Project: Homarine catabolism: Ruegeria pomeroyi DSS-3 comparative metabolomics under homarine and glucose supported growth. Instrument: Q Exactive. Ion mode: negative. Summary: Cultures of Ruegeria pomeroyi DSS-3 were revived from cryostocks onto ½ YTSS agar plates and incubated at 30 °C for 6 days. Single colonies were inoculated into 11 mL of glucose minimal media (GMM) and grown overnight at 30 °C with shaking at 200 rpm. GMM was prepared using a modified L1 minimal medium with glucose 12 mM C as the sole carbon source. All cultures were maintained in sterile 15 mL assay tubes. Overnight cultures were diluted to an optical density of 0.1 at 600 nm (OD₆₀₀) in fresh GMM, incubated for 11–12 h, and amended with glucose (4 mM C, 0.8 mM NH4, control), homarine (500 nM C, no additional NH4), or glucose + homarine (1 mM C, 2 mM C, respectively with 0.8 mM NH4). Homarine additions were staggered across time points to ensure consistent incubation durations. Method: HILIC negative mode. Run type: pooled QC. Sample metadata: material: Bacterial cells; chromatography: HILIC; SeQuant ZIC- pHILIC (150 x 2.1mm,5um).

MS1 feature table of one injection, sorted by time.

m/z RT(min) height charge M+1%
79.029 15.67 3.2e4 - -
117.045 15.67 3.1e4 - -
65.997 15.68 1.9e5 - -
177.077 15.68 1.8e5 - -
149.046 15.68 1.7e5 - -
93.008 15.68 1.5e5 - -
172.062 15.68 1.4e5 - -
119.024 15.68 1.4e5 - -
202.073 15.68 1.3e5 - -
114.018 15.68 1.1e5 - -
108.055 15.68 1.1e5 - -
133.040 15.68 1.1e5 - -
150.030 15.68 9.2e4 - -
135.055 15.68 9.2e4 - -
139.050 15.68 9.1e4 - -
89.013 15.68 8.2e4 - -
184.062 15.68 8.0e4 - -
191.057 15.68 7.8e4 - -
164.082 15.68 7.5e4 - -
135.030 15.68 7.3e4 - -
174.066 15.68 7.1e4 - -
158.046 15.68 6.2e4 - -
205.072 15.68 5.6e4 - -
147.030 15.68 5.5e4 - -
176.082 15.68 5.5e4 - -
255.100 15.68 5.3e4 - -
176.046 15.68 5.1e4 - -
199.062 15.68 4.8e4 - -
158.071 15.68 4.7e4 - -
159.030 15.68 4.7e4 - -
203.057 15.68 4.1e4 - -
143.035 15.68 3.9e4 - -
148.062 15.68 3.7e4 - -
176.057 15.68 3.7e4 - -
218.068 15.68 3.5e4 - -
219.088 15.68 3.5e4 - -
168.041 15.68 3.2e4 - -
112.050 15.68 3.1e4 - -
139.014 15.70 3.3e4 - -
257.947 15.72 3.2e4 - -
112.003 15.72 3.1e4 - -
61.017 15.73 5.4e4 - -
61.026 15.73 3.1e4 - -
69.008 15.75 7.7e4 - -
112.039 15.75 4.1e4 - -
165.041 15.75 3.5e4 - -
241.084 15.75 3.0e4 - -
213.089 15.76 5.4e4 - -
95.060 15.76 4.3e4 - -
99.055 15.76 3.1e4 - -
84.989 15.78 3.4e4 - -
221.154 15.79 3.7e4 - -
143.070 15.79 3.0e4 - -
117.927 15.83 8.7e4 - -
218.104 15.83 3.2e4 - -
117.091 15.83 3.1e4 - -
304.920 15.83 3.0e4 - -
217.073 15.84 3.4e4 - -
227.297 15.84 3.4e4 - -
93.044 15.84 3.2e4 - -
213.089 15.86 6.2e4 - -
134.960 15.86 5.9e4 - -
122.071 15.86 3.7e4 - -
61.026 15.86 3.6e4 - -
97.003 15.86 3.4e4 - -
234.922 15.87 3.0e4 - -
314.881 15.89 3.0e4 - -
149.054 15.90 4.8e4 - -
158.054 15.90 3.8e4 - -
215.093 15.90 3.4e4 - -
121.059 15.90 3.3e4 - -
190.061 15.90 3.2e4 - -
76.003 15.92 5.7e4 - -
150.958 15.92 3.9e4 - -
123.901 15.92 3.2e4 - -
94.003 15.95 8.0e4 - -
213.074 15.95 7.1e4 - -
204.088 15.95 7.0e4 - -
76.987 15.95 5.0e4 - -
211.073 15.95 4.6e4 - -
180.077 15.95 4.4e4 - -
148.062 15.95 4.2e4 - -
162.030 15.95 4.2e4 - -
219.088 15.95 3.8e4 - -
172.051 15.95 3.6e4 - -
182.056 15.95 3.3e4 - -
141.066 15.95 3.2e4 - -
239.105 15.95 3.1e4 - -
147.019 15.95 3.0e4 - -
135.019 15.95 3.0e4 - -
159.067 15.97 2.7e5 - -
133.051 15.97 2.5e5 - -
107.024 15.97 2.3e5 - -
107.043 15.97 2.2e5 - -
66.008 15.97 2.1e5 - -
175.062 15.97 2.1e5 - -
95.024 15.97 2.0e5 - -
147.067 15.97 1.9e5 - -
162.066 15.97 1.9e5 - -
90.008 15.97 1.5e5 - -
144.056 15.97 1.3e5 - -
198.078 15.97 1.3e5 - -
111.019 15.97 1.2e5 - -
146.071 15.97 1.2e5 - -
190.073 15.97 1.1e5 - -
173.082 15.97 1.0e5 - -
146.035 15.97 1.0e5 - -
164.046 15.97 9.8e4 - -
134.071 15.97 9.5e4 - -
210.078 15.97 9.3e4 - -
152.046 15.97 9.1e4 - -
110.043 15.97 8.9e4 - -
201.077 15.97 8.1e4 - -
200.094 15.97 7.2e4 - -
183.067 15.97 6.6e4 - -
108.038 15.97 6.5e4 - -
156.056 15.97 6.2e4 - -
191.093 15.97 6.0e4 - -
193.072 15.97 5.9e4 - -
119.060 15.97 5.5e4 - -
98.035 15.97 5.4e4 - -
104.024 15.97 5.4e4 - -
203.093 15.97 5.3e4 - -
230.104 15.97 5.0e4 - -
200.057 15.97 4.7e4 - -
237.089 15.97 4.6e4 - -
232.084 15.97 4.6e4 - -
154.061 15.97 4.5e4 - -
177.041 15.97 4.5e4 - -
169.051 15.97 4.2e4 - -
158.035 15.97 4.2e4 - -
79.029 15.97 4.0e4 - -
126.030 15.97 4.0e4 - -
108.044 15.97 3.7e4 - -
155.045 15.97 3.6e4 - -
147.055 15.97 3.4e4 - -
199.073 15.97 3.3e4 - -
115.014 15.97 3.3e4 - -
142.040 15.98 4.8e4 - -
137.046 15.98 4.2e4 - -
207.088 15.98 3.9e4 - -
115.029 15.98 3.4e4 - -
99.925 16.00 1.2e5 - -
143.915 16.00 7.3e4 - -
137.054 16.01 3.4e4 - -
117.045 16.01 3.3e4 - -
61.017 16.03 8.1e4 - -
155.035 16.03 3.6e4 - -
161.082 16.05 8.0e4 - -
227.294 16.06 3.6e4 - -
214.080 16.09 6.1e4 - -
213.073 16.14 7.2e4 - -
118.926 16.17 3.8e4 - -
114.933 16.19 4.6e4 - -
61.004 16.19 4.5e4 - -
144.974 16.19 4.0e4 - -
84.989 16.19 3.7e4 - -
146.024 16.19 3.1e4 - -
213.089 16.22 4.9e4 - -
229.084 16.22 3.3e4 - -
216.089 16.24 8.7e4 - -
147.030 16.24 4.1e4 - -
191.975 16.24 3.9e4 - -
82.040 16.25 2.5e5 - -
66.008 16.25 1.9e5 - -
115.014 16.25 4.1e4 - -
94.040 16.25 4.0e4 - -
232.084 16.25 3.4e4 - -
176.046 16.25 3.2e4 - -
78.966 16.27 3.2e4 - -
140.964 16.30 1.8e5 - -
195.905 16.31 3.9e4 - -
95.060 16.31 3.2e4 - -
76.969 16.33 2.7e5 - -
136.939 16.33 6.9e4 - -
137.054 16.33 3.8e4 - -
92.032 16.33 3.7e4 - -
176.082 16.33 3.6e4 - -
148.062 16.33 3.4e4 - -
165.018 16.35 5.6e4 - -
142.962 16.35 4.0e4 - -
168.077 16.35 3.3e4 - -
227.201 16.38 3.1e4 - -
209.009 16.39 1.0e5 - -
171.138 16.39 4.4e4 - -
132.019 16.39 4.0e4 - -
85.039 16.39 3.8e4 - -
99.055 16.39 3.5e4 - -
199.073 16.39 3.5e4 - -
153.029 16.39 3.1e4 - -
218.104 16.39 3.0e4 - -
112.039 16.41 4.1e4 - -
61.017 16.44 6.3e4 - -
134.046 16.46 3.1e4 - -
207.953 16.46 3.0e4 - -
136.050 16.47 2.4e5 - -
159.030 16.47 3.9e4 - -
61.005 16.49 3.6e4 - -
80.010 16.50 6.4e4 - -
141.965 16.50 3.5e4 - -
203.057 16.50 3.1e4 - -
214.080 16.52 6.5e4 - -
82.048 16.57 4.0e4 - -
164.065 16.57 3.4e4 - -
146.024 16.57 3.2e4 - -
241.084 16.57 3.1e4 - -
199.062 16.58 3.8e4 - -
227.294 16.58 3.7e4 - -
141.029 16.58 3.2e4 - -
101.023 16.61 1.0e5 - -
61.014 16.61 5.5e4 - -
182.056 16.61 3.2e4 - -
222.930 16.61 3.0e4 - -
79.029 16.61 3.0e4 - -
239.949 16.63 3.1e4 - -
140.045 16.65 9.5e4 - -
162.030 16.65 4.6e4 - -
148.062 16.65 3.9e4 - -
176.082 16.65 3.8e4 - -
232.084 16.65 3.7e4 - -
155.045 16.65 3.5e4 - -
217.073 16.65 3.3e4 - -
213.088 16.66 3.9e4 - -
227.201 16.72 3.1e4 - -
61.004 16.77 5.0e4 - -
322.918 16.79 3.8e4 - -
82.960 16.79 3.1e4 - -
214.080 16.80 6.6e4 - -
304.920 16.80 3.4e4 - -
255.100 16.85 4.0e4 - -
221.154 16.85 3.3e4 - -
229.084 16.85 3.0e4 - -
61.026 16.87 4.3e4 - -
85.039 16.87 3.5e4 - -
265.910 16.88 3.6e4 - -
61.027 16.88 3.3e4 - -
161.046 16.90 1.1e5 - -
141.000 16.90 4.5e4 - -
141.029 16.90 4.3e4 - -
162.030 16.90 4.0e4 - -
95.060 16.90 3.9e4 - -
71.012 16.90 3.3e4 - -
188.093 16.90 3.3e4 - -
227.201 16.90 3.1e4 - -
157.011 16.90 3.1e4 - -
66.008 16.91 2.1e5 - -
99.019 16.91 1.5e5 - -
98.948 16.91 1.2e5 - -
96.055 16.91 9.1e4 - -
61.036 16.91 8.8e4 - -
69.008 16.91 8.8e4 - -
228.089 16.91 7.5e4 - -
61.017 16.91 7.5e4 - -
188.057 16.91 6.4e4 - -
76.987 16.91 5.1e4 - -
192.972 16.91 4.3e4 - -
76.003 16.91 4.1e4 - -
159.030 16.91 3.8e4 - -
135.019 16.91 3.8e4 - -
218.068 16.91 3.6e4 - -
149.054 16.91 3.5e4 - -
158.035 16.94 3.5e4 - -
115.002 16.96 3.5e4 - -
148.062 16.96 3.3e4 - -
165.041 16.99 3.6e4 - -
232.084 16.99 3.5e4 - -
61.016 17.01 5.8e4 - -
107.037 17.01 4.6e4 - -
203.057 17.01 3.6e4 - -
149.035 17.01 3.3e4 - -
61.008 17.01 3.3e4 - -
93.045 17.01 3.1e4 - -
152.082 17.01 3.0e4 - -
239.105 17.01 3.0e4 - -
92.032 17.02 5.7e4 - -
245.914 17.02 3.4e4 - -
94.040 17.04 3.3e4 - -
99.055 17.06 3.1e4 - -
61.017 17.07 4.3e4 - -
156.939 17.09 3.6e4 - -
227.295 17.09 3.4e4 - -
188.939 17.10 3.6e4 - -
76.969 17.12 2.7e5 - -
78.958 17.15 4.1e4 - -
239.140 17.15 3.4e4 - -
61.003 17.17 4.8e4 - -
82.048 17.17 3.2e4 - -
188.093 17.18 3.8e4 - -
132.019 17.18 3.5e4 - -
117.045 17.18 3.5e4 - -
103.039 17.18 3.1e4 - -
158.035 17.20 3.5e4 - -
101.023 17.21 1.0e5 - -
61.026 17.21 4.0e4 - -
230.068 17.21 3.4e4 - -
143.070 17.21 3.0e4 - -
264.928 17.23 3.1e4 - -
150.958 17.24 3.5e4 - -
180.077 17.26 4.4e4 - -
61.026 17.26 3.0e4 - -
238.948 17.28 9.0e4 - -
89.013 17.28 6.8e4 - -
174.940 17.28 3.3e4 - -
116.958 17.28 3.0e4 - -
146.024 17.28 2.9e4 - -
180.957 17.29 1.4e5 - -
241.084 17.29 4.0e4 - -
94.963 17.29 3.4e4 - -
155.035 17.29 3.3e4 - -
159.030 17.31 3.7e4 - -
157.086 17.31 3.0e4 - -
200.057 17.34 6.3e4 - -
147.030 17.34 5.7e4 - -
237.089 17.34 4.4e4 - -
229.084 17.34 4.1e4 - -
148.062 17.34 4.0e4 - -
61.116 17.34 3.5e4 - -
149.035 17.34 3.2e4 - -
215.068 17.34 3.1e4 - -
116.019 17.35 3.1e4 - -
214.933 17.37 6.4e4 - -
176.057 17.37 4.6e4 - -
199.170 17.37 4.5e4 - -
139.061 17.37 3.3e4 - -
218.104 17.37 3.1e4 - -
123.038 17.37 3.0e4 - -
140.964 17.39 1.9e5 - -
143.035 17.39 5.0e4 - -
185.046 17.39 4.3e4 - -
166.956 17.39 3.6e4 - -
227.298 17.39 3.4e4 - -
242.104 17.39 3.3e4 - -
123.901 17.42 3.0e4 - -
222.929 17.45 3.1e4 - -
144.974 17.47 3.2e4 - -
76.003 17.48 5.1e4 - -
149.054 17.48 3.8e4 - -
79.029 17.48 3.2e4 - -
258.944 17.50 2.9e4 - -
82.048 17.56 3.1e4 - -
61.004 17.59 5.1e4 - -
255.100 17.59 4.1e4 - -
107.037 17.59 3.6e4 - -
241.084 17.59 3.3e4 - -
160.070 17.59 3.0e4 - -
214.080 17.61 7.4e4 - -
123.019 17.64 8.9e4 - -
61.014 17.64 8.5e4 - -
158.071 17.64 5.0e4 - -
112.014 17.64 4.9e4 - -
93.044 17.64 4.7e4 - -
84.989 17.64 4.4e4 - -
227.301 17.64 4.2e4 - -
172.070 17.64 4.0e4 - -
237.089 17.64 3.7e4 - -
141.066 17.64 3.0e4 - -
224.094 17.64 3.0e4 - -
264.928 17.67 3.1e4 - -
159.030 17.69 4.3e4 - -
125.071 17.69 3.2e4 - -
144.056 17.70 1.3e5 - -
117.045 17.70 4.8e4 - -
107.037 17.70 4.8e4 - -
94.040 17.70 4.3e4 - -
222.930 17.70 3.8e4 - -
207.088 17.70 3.6e4 - -
246.930 17.72 5.6e4 - -
243.100 17.72 4.8e4 - -
173.977 17.72 4.0e4 - -
232.084 17.72 4.0e4 - -
239.105 17.72 3.5e4 - -
229.084 17.72 3.4e4 - -
190.062 17.72 3.2e4 - -
151.070 17.72 3.2e4 - -
61.026 17.73 3.3e4 - -
227.298 17.75 4.3e4 - -
147.055 17.75 4.2e4 - -
61.017 17.76 5.6e4 - -
116.927 17.78 1.5e5 - -
116.019 17.80 3.0e4 - -
141.965 17.81 3.1e4 - -
227.301 17.83 3.6e4 - -
239.105 17.89 3.4e4 - -
172.070 17.89 3.3e4 - -
139.050 17.91 8.2e4 - -
146.071 17.92 1.1e5 - -
225.089 17.92 7.1e4 - -
104.024 17.92 5.4e4 - -
141.066 17.92 3.9e4 - -
245.913 17.92 3.6e4 - -
78.958 17.92 3.4e4 - -
304.920 17.92 3.2e4 - -
110.035 17.94 2.4e5 - -
90.008 17.94 1.8e5 - -
210.078 17.94 6.9e4 - -
200.057 17.94 5.8e4 - -
165.041 17.94 4.8e4 - -
237.089 17.94 4.6e4 - -
226.073 17.94 4.4e4 - -
203.057 17.94 4.1e4 - -
